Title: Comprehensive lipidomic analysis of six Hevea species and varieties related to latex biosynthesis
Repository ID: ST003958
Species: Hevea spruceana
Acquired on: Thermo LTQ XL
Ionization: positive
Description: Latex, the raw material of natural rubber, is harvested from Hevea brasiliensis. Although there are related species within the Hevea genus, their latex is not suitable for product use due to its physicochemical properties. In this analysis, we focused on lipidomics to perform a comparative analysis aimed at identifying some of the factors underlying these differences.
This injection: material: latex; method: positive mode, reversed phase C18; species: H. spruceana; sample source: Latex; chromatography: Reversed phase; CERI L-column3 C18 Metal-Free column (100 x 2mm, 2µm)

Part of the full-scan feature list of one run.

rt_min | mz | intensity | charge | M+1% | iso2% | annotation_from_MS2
1.18 | 599.4 | 2.9e4 | - | - | - |
1.18 | 485.4 | 1.1e4 | 1 | 30 | - |
1.32 | 713.4 | 6.4e4 | 1 | 41 | - |
1.32 | 599.4 | 5.5e4 | 1 | 31 | 6 |
1.32 | 216.1 | 3.2e4 | - | - | - |
1.37 | 882.6 | 2.1e4 | 1 | 53 | - |
1.44 | 498.3 | 1.5e4 | - | - | - |
1.44 | 996.6 | 1.2e4 | 1 | 76 | - |
2.21 | 850.5 | 1.0e4 | 1 | 50 | - |
2.53 | 567.4 | 1.0e4 | - | - | - |
2.85 | 415.2 | 1.8e5 | 1 | 27 | 3 |
2.85 | 281.1 | 9.3e4 | 1 | 15 | - | C15H21O5+
3.22 | 437.2 | 1.8e4 | - | - | - |
3.34 | 415.2 | 1.3e4 | 1 | 43 | - |
3.41 | 415.2 | 1.5e4 | - | - | - |
3.59 | 415.2 | 1.1e4 | - | - | - |
8.76 | 529.4 | 5.2e4 | 1 | 35 | 6 |
9.08 | 529.4 | 2.3e5 | - | - | - |
9.15 | 511.4 | 1.0e4 | 1 | 32 | - |
9.22 | 529.4 | 5.7e5 | 1 | 30 | 5 |
9.22 | 551.4 | 6.3e4 | 1 | 25 | - |
9.22 | 528.4 | 3.9e4 | - | - | - |
9.22 | 567.4 | 1.2e4 | - | - | - |
9.82 | 340.3 | 1.8e4 | - | - | - | C21H42NO2+
9.87 | 440.4 | 2.9e4 | 1 | 28 | - |
10.06 | 1010.5 | 2.5e4 | - | - | - |
10.11 | 1011.5 | 1.6e4 | 1 | 38 | - |
10.29 | 263.1 | 3.9e4 | 1 | 17 | - |
10.36 | 531.3 | 6.1e4 | 1 | 33 | - |
10.36 | 397.2 | 2.1e4 | 1 | 25 | - |
10.61 | 381.3 | 1.0e4 | - | - | - |
10.61 | 355.1 | 1.0e4 | - | - | - |
10.69 | 1259.6 | 2.5e4 | - | - | - |
10.79 | 1260.6 | 1.4e4 | 1 | 40 | - |
10.83 | 1258.6 | 4.7e4 | 1 | 71 | - |
11.12 | 355.1 | 1.2e4 | - | - | - |
11.34 | 282.3 | 2.0e4 | 1 | 23 | - | C18H36NO+
11.51 | 381.3 | 2.6e4 | 1 | 22 | - |
11.56 | 723.6 | 1.9e4 | 1 | 38 | - |
11.81 | 468.4 | 2.6e4 | 1 | 26 | - |
11.81 | 368.4 | 1.2e4 | - | - | - |
12.61 | 284.3 | 1.3e4 | - | - | - |
12.61 | 355.1 | 1.1e4 | 1 | 34 | - |
12.96 | 540.4 | 5.6e4 | 1 | 28 | - |
12.96 | 340.3 | 3.1e4 | 1 | 17 | - |
13.11 | 737.6 | 1.9e4 | 1 | 48 | - |
13.28 | 699.4 | 1.2e4 | 1 | 53 | - |
13.40 | 715.2 | 1.5e4 | - | - | - |
13.47 | 413.3 | 1.4e4 | 1 | 27 | - |
13.50 | 751.6 | 1.2e4 | - | - | - |
13.58 | 823.6 | 1.1e4 | 1 | 47 | - |
13.65 | 231.2 | 1.1e4 | - | - | - |
13.70 | 739.5 | 1.0e4 | 1 | 45 | - |
13.75 | 715.2 | 1.5e4 | - | - | - | C27H31ClF3N10O8+
13.94 | 546.5 | 1.1e4 | - | - | - |
14.07 | 638.4 | 1.0e4 | 1 | 35 | - |
14.32 | 338.3 | 1.4e4 | 1 | 20 | - |
14.37 | 1006.7 | 2.2e4 | 1 | 58 | - |
14.37 | 1034.7 | 1.6e4 | 1 | 70 | - |
14.44 | 397.4 | 2.8e4 | 1 | 27 | - |
14.44 | 618.5 | 2.0e4 | 1 | 35 | - |
14.44 | 641.5 | 1.9e4 | - | - | - |
14.84 | 962.7 | 8.7e4 | 1 | 68 | 23 |
14.84 | 934.6 | 6.9e4 | 1 | 65 | 23 |
14.84 | 599.4 | 6.6e4 | 1 | 39 | - |
14.84 | 955.6 | 1.8e4 | 1 | 63 | - |
14.84 | 939.6 | 1.0e4 | - | - | - |
14.98 | 568.5 | 4.6e4 | 1 | 37 | - |
14.98 | 368.4 | 1.8e4 | - | - | - |
15.20 | 424.3 | 1.5e4 | - | - | - |
15.27 | 327.3 | 6.8e4 | 1 | 25 | - |
15.27 | 493.3 | 2.1e4 | 1 | 30 | - |
15.27 | 765.6 | 1.4e4 | 1 | 51 | - |
15.34 | 829.6 | 1.5e4 | - | - | - |
15.67 | 653.4 | 6.0e4 | 1 | 43 | 10 |
15.67 | 519.4 | 1.0e4 | 1 | 45 | - |
15.79 | 610.6 | 1.6e4 | 1 | 41 | - |
15.85 | 679.5 | 4.1e4 | 1 | 51 | 12 |
15.85 | 724.5 | 9.9e3 | 1 | 50 | - |
16.06 | 1226.8 | 1.6e4 | 1 | 76 | - |
16.06 | 1254.8 | 1.4e4 | 1 | 65 | - |
16.20 | 815.5 | 1.1e4 | 1 | 51 | - |
16.25 | 810.6 | 1.4e4 | 1 | 46 | - |
16.39 | 736.5 | 5.7e4 | 1 | 46 | 14 |
16.39 | 696.5 | 3.6e4 | 1 | 45 | 14 | C40H73NO8 [M+H]+
16.39 | 714.5 | 1.7e4 | 1 | 40 | - |
16.39 | 534.5 | 1.5e4 | 1 | 33 | - |
16.39 | 1154.7 | 1.3e4 | 1 | 55 | - |
16.39 | 752.5 | 1.2e4 | 1 | 36 | - |
16.51 | 1138.8 | 2.0e4 | 1 | 81 | - |
16.56 | 1166.8 | 1.4e4 | 1 | 89 | - |
16.61 | 575.5 | 1.2e4 | - | - | - |
16.66 | 356.3 | 1.4e4 | - | - | - |
16.73 | 355.3 | 6.1e4 | 1 | 22 | - | C21H39O4+
16.73 | 327.3 | 3.9e4 | 1 | 18 | - |
16.73 | 521.4 | 2.6e4 | 1 | 30 | - |
16.73 | 762.5 | 1.6e4 | - | - | - |
16.80 | 1208.8 | 1.1e4 | - | - | - |
16.94 | 638.6 | 4.1e4 | 1 | 40 | - |
17.05 | 681.5 | 4.3e4 | 1 | 41 | - |
17.05 | 497.4 | 1.8e4 | - | - | - |
17.12 | 427.3 | 2.3e4 | - | - | - |
17.12 | 610.3 | 1.0e4 | - | - | - |
17.19 | 817.5 | 1.1e4 | - | - | - |
17.19 | 812.6 | 9.9e3 | 1 | 52 | - |
17.33 | 1210.8 | 1.7e5 | 1 | 85 | - |
17.33 | 1238.8 | 1.1e5 | 1 | 83 | - |
17.33 | 1231.7 | 2.4e4 | 1 | 74 | - |
17.33 | 1215.8 | 1.9e4 | 1 | 71 | - |
17.54 | 965.6 | 1.2e4 | 1 | 43 | - |
17.75 | 764.6 | 1.8e5 | - | - | - |
17.75 | 724.6 | 1.0e5 | 1 | 47 | 12 |
17.75 | 742.6 | 6.2e4 | - | - | - |
17.75 | 562.5 | 5.1e4 | 1 | 39 | - |
17.75 | 780.5 | 3.5e4 | 1 | 44 | 11 |
17.75 | 766.6 | 2.2e4 | 1 | 19 | - |
17.75 | 580.5 | 1.5e4 | 1 | 37 | - |
17.75 | 544.5 | 1.3e4 | 1 | 36 | - |
17.81 | 355.1 | 1.2e4 | - | - | - |
17.95 | 586.4 | 3.6e4 | 1 | 43 | - |
18.09 | 355.3 | 3.6e4 | - | - | - |
18.09 | 383.3 | 1.5e4 | - | - | - |
18.09 | 549.4 | 1.3e4 | - | - | - |
18.15 | 666.6 | 2.6e4 | 1 | 48 | - |
18.40 | 1000.6 | 1.0e4 | 1 | 73 | - |
18.45 | 1192.8 | 2.3e4 | 1 | 80 | - |
18.45 | 1220.8 | 1.8e4 | 1 | 90 | - |
18.57 | 1194.8 | 2.4e5 | 1 | 84 | - |
18.57 | 1223.8 | 1.1e5 | - | - | - |
18.71 | 1224.9 | 1.9e5 | 1 | 32 | 8 |
18.71 | 1215.7 | 1.3e5 | 1 | 82 | - |
18.71 | 1197.8 | 9.7e4 | 1 | 21 | - |
18.71 | 1199.8 | 5.6e4 | 1 | 82 | - |
18.71 | 967.6 | 1.9e4 | 1 | 58 | - |
18.71 | 1208.8 | 1.9e4 | 1 | 73 | - |
18.71 | 962.7 | 1.8e4 | 1 | 44 | - |
18.80 | 1195.8 | 4.4e5 | - | - | - |
18.90 | 603.5 | 1.2e4 | 1 | 47 | - |
19.11 | 792.6 | 3.7e4 | 1 | 51 | - |
19.11 | 427.2 | 2.6e4 | 1 | 22 | - |
19.11 | 752.6 | 2.3e4 | 1 | 49 | - |
19.11 | 770.6 | 1.8e4 | 1 | 47 | - |
19.11 | 590.5 | 1.1e4 | - | - | - |
19.39 | 513.5 | 1.0e4 | - | - | - |
19.60 | 663.4 | 3.2e5 | 1 | 46 | - |
19.60 | 708.5 | 1.2e5 | 1 | 52 | - |
19.60 | 969.6 | 1.4e4 | - | - | - |
19.66 | 639.5 | 1.4e4 | - | - | - |
19.66 | 337.3 | 1.3e4 | - | - | - |
19.72 | 664.5 | 3.7e6 | 1 | 23 | 4 |
19.72 | 1342.9 | 5.1e5 | 1 | 96 | - |
19.72 | 680.5 | 4.7e5 | 1 | 44 | 10 |
19.72 | 685.4 | 4.2e5 | 1 | 48 | 11 |
19.72 | 710.5 | 3.6e5 | 1 | 16 | - |
19.72 | 608.4 | 2.0e5 | 1 | 19 | - |
19.72 | 701.4 | 1.5e5 | 1 | 46 | 10 |
19.72 | 551.3 | 9.5e4 | 1 | 33 | - |
19.72 | 1325.9 | 9.2e4 | 1 | 73 | - |
19.72 | 1347.9 | 7.2e4 | - | - | - |
19.72 | 663.5 | 6.3e4 | 1 | 35 | - |
19.72 | 663.5 | 4.5e4 | 1 | 49 | - |
19.72 | 663.4 | 4.4e4 | 1 | 50 | - |
19.72 | 663.6 | 4.3e4 | 1 | 51 | - |
19.72 | 663.6 | 4.0e4 | 1 | 55 | - |
19.72 | 723.5 | 3.3e4 | - | - | - |
19.72 | 708.6 | 2.8e4 | - | - | - |
19.72 | 663.3 | 2.5e4 | - | - | - |
19.72 | 663.6 | 2.5e4 | - | - | - |
19.72 | 663.7 | 2.1e4 | - | - | - |
19.72 | 663.2 | 2.0e4 | - | - | - |
19.72 | 663.2 | 1.9e4 | - | - | - |
19.72 | 707.5 | 1.5e4 | - | - | - |
19.72 | 750.5 | 1.5e4 | - | - | - |
19.72 | 663.2 | 1.4e4 | - | - | - |
19.72 | 708.4 | 1.2e4 | - | - | - |
19.72 | 1146.6 | 1.0e4 | - | - | - |
19.78 | 663.5 | 7.4e6 | 1 | 0 | 12 |
19.78 | 664.5 | 3.5e6 | 1 | 25 | 4 |
19.78 | 708.5 | 2.9e6 | - | - | - |
19.78 | 1371.0 | 2.7e5 | 1 | 85 | - |
19.78 | 694.5 | 6.1e4 | 1 | 54 | - |
19.78 | 736.5 | 3.3e4 | - | - | - |
19.78 | 1129.9 | 1.9e4 | - | - | - |
19.78 | 663.7 | 1.7e4 | - | - | - |
19.78 | 736.5 | 1.4e4 | - | - | - |
19.78 | 1106.7 | 1.2e4 | - | - | - |
19.78 | 495.2 | 1.1e4 | - | - | - |
19.92 | 663.5 | 1.9e6 | 1 | 1 | - |
19.92 | 838.6 | 5.2e4 | - | - | - |
19.92 | 816.7 | 4.8e4 | 1 | 45 | - |
19.92 | 654.6 | 3.6e4 | - | - | - |
20.32 | 605.5 | 1.7e4 | - | - | - |
20.32 | 710.6 | 1.3e4 | - | - | - |
20.32 | 682.6 | 1.3e4 | - | - | - |
20.38 | 685.4 | 3.0e4 | - | - | - |
20.38 | 820.6 | 1.8e4 | - | - | - |
20.38 | 666.5 | 1.8e4 | - | - | - |
20.38 | 780.6 | 1.4e4 | 1 | 52 | - |
20.38 | 798.6 | 1.0e4 | - | - | - |
20.52 | 468.8 | 5.7e4 | - | - | - |
20.52 | 830.7 | 2.7e4 | 1 | 48 | - |
20.52 | 852.7 | 2.5e4 | - | - | - |
20.52 | 513.8 | 2.4e4 | - | - | - |
20.52 | 408.8 | 2.2e4 | - | - | - |
20.52 | 668.6 | 2.1e4 | 1 | 43 | 23 |
20.52 | 481.9 | 1.2e4 | - | - | - |
20.65 | 641.5 | 1.4e4 | - | - | - |
20.65 | 339.3 | 1.0e4 | - | - | - |
20.72 | 277.2 | 3.9e4 | - | - | - |
20.72 | 541.5 | 2.6e4 | 1 | 33 | - |
20.72 | 623.5 | 1.4e4 | 1 | 43 | - |
20.72 | 646.6 | 1.3e4 | - | - | - |
20.72 | 582.5 | 1.2e4 | - | - | - |
20.72 | 537.4 | 1.1e4 | - | - | - |
20.72 | 341.2 | 9.9e3 | - | - | - |
21.04 | 654.6 | 2.0e4 | - | - | - |
21.04 | 902.7 | 9.9e3 | - | - | - |
21.11 | 844.7 | 1.3e5 | 1 | 50 | 16 | C48H93NO10 [M+H]+
21.11 | 866.7 | 1.3e5 | 1 | 57 | 16 |
21.11 | 682.6 | 8.8e4 | 1 | 48 | 11 | C42H83NO5 [M+H]+
21.11 | 882.6 | 2.4e4 | 1 | 49 | - |
21.11 | 889.7 | 1.2e4 | 1 | 52 | - |
21.18 | 928.8 | 1.3e4 | 1 | 70 | - |
21.25 | 291.2 | 9.9e3 | - | - | - |
21.37 | 784.7 | 1.6e4 | 1 | 39 | - |
21.50 | 848.7 | 4.8e4 | 1 | 47 | 23 |
21.50 | 826.7 | 2.9e4 | 1 | 54 | - |
21.57 | 656.6 | 5.7e4 | 1 | 51 | - | C40H81NO5 [M+H]+
21.57 | 809.7 | 1.7e4 | 1 | 29 | - |
21.57 | 638.6 | 1.2e4 | - | - | - |
21.57 | 475.4 | 1.2e4 | - | - | - |
21.64 | 858.7 | 3.8e4 | 1 | 52 | - | C49H95NO10 [M+H]+
21.64 | 880.7 | 3.5e4 | 1 | 53 | - |
21.64 | 668.6 | 2.5e4 | - | - | - |
21.64 | 696.6 | 2.3e4 | 1 | 46 | - |
21.64 | 419.4 | 1.1e4 | - | - | - |
21.71 | 726.6 | 2.1e4 | 1 | 65 | - |
21.78 | 643.5 | 1.8e4 | 1 | 48 | - |
21.78 | 698.6 | 1.4e4 | - | - | - |
21.78 | 681.5 | 1.3e4 | - | - | - |
21.78 | 603.5 | 1.0e4 | 1 | 36 | - |
21.91 | 830.7 | 1.7e4 | 1 | 53 | - |
21.98 | 569.5 | 3.3e4 | - | - | - |
21.98 | 674.6 | 3.2e4 | 1 | 53 | - |
21.98 | 651.5 | 2.7e4 | 1 | 46 | - |
21.98 | 485.4 | 1.8e4 | - | - | - |
22.05 | 341.3 | 1.4e4 | 1 | 30 | - |
22.12 | 305.2 | 2.1e4 | - | - | - |
22.12 | 778.7 | 2.1e4 | 1 | 42 | - |
22.12 | 673.6 | 1.8e4 | - | - | - |
22.12 | 640.6 | 1.2e4 | - | - | - |
22.12 | 926.8 | 1.1e4 | 1 | 49 | - |
22.18 | 682.6 | 1.2e5 | 1 | 45 | - | C42H83NO5 [M+H]+
22.18 | 670.6 | 6.0e4 | 1 | 46 | - | C41H83NO5 [M+H]+
22.18 | 704.6 | 4.8e4 | 1 | 40 | - |
22.18 | 872.7 | 4.1e4 | 1 | 41 | - |
22.18 | 894.7 | 3.9e4 | 1 | 51 | - |
22.18 | 859.6 | 3.2e4 | 1 | 47 | - |
22.18 | 692.6 | 2.4e4 | 1 | 43 | - |
22.18 | 882.7 | 1.8e4 | 1 | 59 | - |
22.18 | 710.7 | 1.8e4 | 1 | 62 | - |
22.18 | 875.6 | 1.1e4 | - | - | - |
22.25 | 854.7 | 2.3e4 | - | - | - |
22.39 | 880.7 | 2.0e4 | 1 | 53 | - |
22.39 | 902.7 | 1.7e4 | 1 | 58 | - |
22.45 | 812.7 | 1.3e4 | 1 | 52 | - |
22.45 | 784.7 | 1.2e4 | 1 | 48 | - |
22.52 | 570.4 | 2.1e4 | 1 | 35 | - |
22.59 | 970.8 | 2.9e4 | 1 | 66 | - |
22.59 | 942.8 | 2.6e4 | - | - | - |
22.59 | 740.6 | 1.4e4 | - | - | - |
22.59 | 654.6 | 1.3e4 | 1 | 43 | - |
22.66 | 996.8 | 2.9e4 | 1 | 68 | - |
22.66 | 968.8 | 2.5e4 | 1 | 70 | - |
22.66 | 859.6 | 2.3e4 | - | - | - |
22.66 | 882.7 | 2.2e4 | - | - | - |
22.66 | 854.7 | 2.1e4 | 1 | 71 | - |
22.73 | 684.6 | 2.8e5 | 1 | 44 | 11 |
22.73 | 706.6 | 8.3e4 | 1 | 40 | - |
22.73 | 769.7 | 3.6e4 | - | - | - |
22.73 | 666.6 | 3.4e4 | 1 | 49 | - |
22.73 | 789.6 | 2.6e4 | 1 | 65 | - |
22.73 | 696.6 | 2.3e4 | 1 | 48 | - |
22.73 | 722.6 | 1.9e4 | - | - | - |
22.73 | 751.6 | 1.5e4 | 1 | 52 | - |
22.86 | 567.5 | 1.6e4 | - | - | - |
22.86 | 709.6 | 1.6e4 | - | - | - |
22.86 | 835.6 | 1.2e4 | - | - | - |
22.93 | 861.7 | 2.5e5 | - | - | - |
22.93 | 856.7 | 2.4e5 | 1 | 58 | 19 | C53H94NO7+
22.93 | 884.7 | 1.7e5 | 1 | 61 | 19 |
22.93 | 877.6 | 8.7e4 | 1 | 54 | 17 |
22.93 | 397.4 | 5.7e4 | 1 | 28 | - |
22.93 | 863.7 | 3.7e4 | 1 | 22 | - |
22.93 | 754.6 | 3.4e4 | 1 | 51 | 13 |
22.93 | 726.6 | 2.4e4 | 1 | 62 | - |
23.13 | 702.6 | 3.5e4 | 1 | 53 | - |
23.13 | 679.6 | 2.5e4 | - | - | - |
23.13 | 597.6 | 2.0e4 | - | - | - |
23.13 | 1072.8 | 2.0e4 | 1 | 75 | - |
23.13 | 882.7 | 1.8e4 | 1 | 69 | - |
23.13 | 904.7 | 1.6e4 | - | - | - |
23.13 | 341.3 | 1.4e4 | - | - | - |
23.13 | 1077.8 | 1.1e4 | - | - | - |
23.13 | 1010.5 | 1.0e4 | - | - | - |
23.20 | 698.7 | 7.0e4 | - | - | - | C43H87NO5 [M+H]+
23.20 | 668.7 | 4.6e4 | 1 | 37 | - |
23.20 | 697.2 | 1.0e4 | - | - | - |
23.26 | 835.6 | 2.3e4 | - | - | - |
23.26 | 830.7 | 2.1e4 | - | - | - |
23.26 | 710.7 | 2.0e4 | - | - | - |
23.33 | 333.2 | 2.8e4 | - | - | - |
23.33 | 593.5 | 2.7e4 | - | - | - |
23.33 | 610.5 | 2.5e4 | - | - | - |
23.39 | 647.6 | 7.8e4 | 1 | 41 | 29 |
23.39 | 647.6 | 6.9e4 | 1 | 46 | - |
23.39 | 648.5 | 5.0e4 | 1 | 45 | - |
23.39 | 647.3 | 4.4e4 | 1 | 59 | - |
23.39 | 647.7 | 3.8e4 | - | - | - |
23.39 | 501.3 | 3.2e4 | - | - | - |
23.39 | 647.8 | 3.2e4 | - | - | - |
23.39 | 647.9 | 3.1e4 | - | - | - |
23.39 | 647.2 | 2.7e4 | - | - | - |
23.39 | 295.2 | 1.4e4 | - | - | - |
23.43 | 647.5 | 2.2e7 | 1 | 0 | - |
23.43 | 648.5 | 9.8e6 | 1 | 0 | 4 |
23.43 | 663.5 | 6.9e4 | 1 | 42 | - |
23.43 | 403.2 | 6.2e4 | - | - | - |
23.43 | 347.2 | 5.6e4 | - | - | - |
23.43 | 647.7 | 5.6e4 | 1 | 56 | - |
23.43 | 708.5 | 4.7e4 | 1 | 65 | - |
23.43 | 647.7 | 4.7e4 | - | - | - |
23.43 | 647.2 | 4.6e4 | 1 | 57 | - |
23.43 | 647.7 | 4.4e4 | - | - | - |
23.43 | 647.7 | 4.3e4 | - | - | - |
23.43 | 647.2 | 4.3e4 | 1 | 61 | - |
23.43 | 647.7 | 4.1e4 | - | - | - |
23.43 | 647.8 | 4.0e4 | - | - | - |
23.43 | 647.8 | 3.9e4 | - | - | - |
23.43 | 648.2 | 3.9e4 | 1 | 59 | - |
23.43 | 647.2 | 3.5e4 | - | - | - |
23.43 | 1129.9 | 3.4e4 | - | - | - |
23.43 | 647.7 | 3.2e4 | - | - | - |
23.43 | 648.3 | 3.2e4 | - | - | - |
23.43 | 355.2 | 3.2e4 | - | - | - |
23.43 | 591.4 | 3.2e4 | - | - | - |
23.43 | 647.8 | 3.1e4 | - | - | - |
23.43 | 647.9 | 3.1e4 | - | - | - |
23.43 | 647.8 | 3.0e4 | - | - | - |
23.43 | 647.1 | 3.0e4 | - | - | - |
23.43 | 648.0 | 2.8e4 | - | - | - |
23.43 | 647.1 | 2.6e4 | - | - | - |
23.43 | 647.1 | 2.5e4 | - | - | - |
23.43 | 459.3 | 2.3e4 | - | - | - |
23.43 | 646.9 | 2.1e4 | - | - | - |
23.43 | 239.1 | 2.0e4 | - | - | - |
23.43 | 647.0 | 2.0e4 | - | - | - |
23.43 | 647.0 | 1.8e4 | - | - | - |
23.43 | 647.0 | 1.8e4 | - | - | - |
23.43 | 1106.6 | 1.8e4 | - | - | - |
23.43 | 646.9 | 1.8e4 | - | - | - |
23.43 | 646.9 | 1.6e4 | - | - | - |
23.43 | 646.8 | 1.5e4 | - | - | - |
23.43 | 1228.8 | 1.5e4 | - | - | - |
23.43 | 646.8 | 1.4e4 | - | - | - |
23.43 | 1146.6 | 1.4e4 | - | - | - |
23.43 | 646.7 | 1.3e4 | - | - | - |
23.43 | 646.8 | 1.3e4 | - | - | - |
23.43 | 646.8 | 1.2e4 | - | - | - |
23.43 | 429.1 | 1.0e4 | - | - | - |
23.50 | 647.5 | 1.6e7 | 1 | 0 | - |
23.50 | 648.5 | 6.9e6 | 1 | 0 | 5 |
23.50 | 814.7 | 7.3e4 | 1 | 55 | - |
23.50 | 819.6 | 2.6e4 | - | - | - |
23.50 | 994.8 | 2.2e4 | - | - | - |
23.57 | 647.5 | 8.2e6 | 1 | 0 | - |
23.57 | 648.5 | 3.7e6 | 1 | 1 | 9 |
23.57 | 837.7 | 1.8e5 | 1 | 16 | 16 |
23.57 | 832.7 | 1.4e5 | - | - | - | C51H94NO7+
23.57 | 838.7 | 1.0e5 | 1 | 15 | - |
23.57 | 853.6 | 6.1e4 | 1 | 55 | - |
23.57 | 862.7 | 1.9e4 | - | - | - |
23.57 | 1004.8 | 1.0e4 | - | - | - |
23.63 | 397.4 | 6.9e4 | 1 | 31 | - |
23.63 | 740.6 | 1.6e4 | - | - | - |
23.69 | 863.7 | 2.1e5 | 1 | 55 | - |
23.69 | 858.7 | 1.9e5 | 1 | 62 | - | C53H96NO7+
23.69 | 886.7 | 1.4e5 | 1 | 62 | 18 |
23.69 | 879.6 | 7.8e4 | 1 | 52 | 19 |
23.69 | 712.7 | 4.6e4 | 1 | 52 | - |
23.69 | 810.7 | 4.3e4 | 1 | 47 | - |
23.69 | 846.7 | 2.7e4 | - | - | - |
23.69 | 768.6 | 2.5e4 | 1 | 42 | - |
23.69 | 734.7 | 1.0e4 | - | - | - |
23.75 | 1074.8 | 3.4e4 | 1 | 69 | - |
23.75 | 1079.8 | 1.9e4 | 1 | 65 | - |
23.75 | 980.3 | 1.2e4 | - | - | - |
23.89 | 755.6 | 1.8e4 | 1 | 33 | - |
23.89 | 738.6 | 1.8e4 | - | - | - |
23.89 | 910.8 | 1.0e4 | - | - | - |
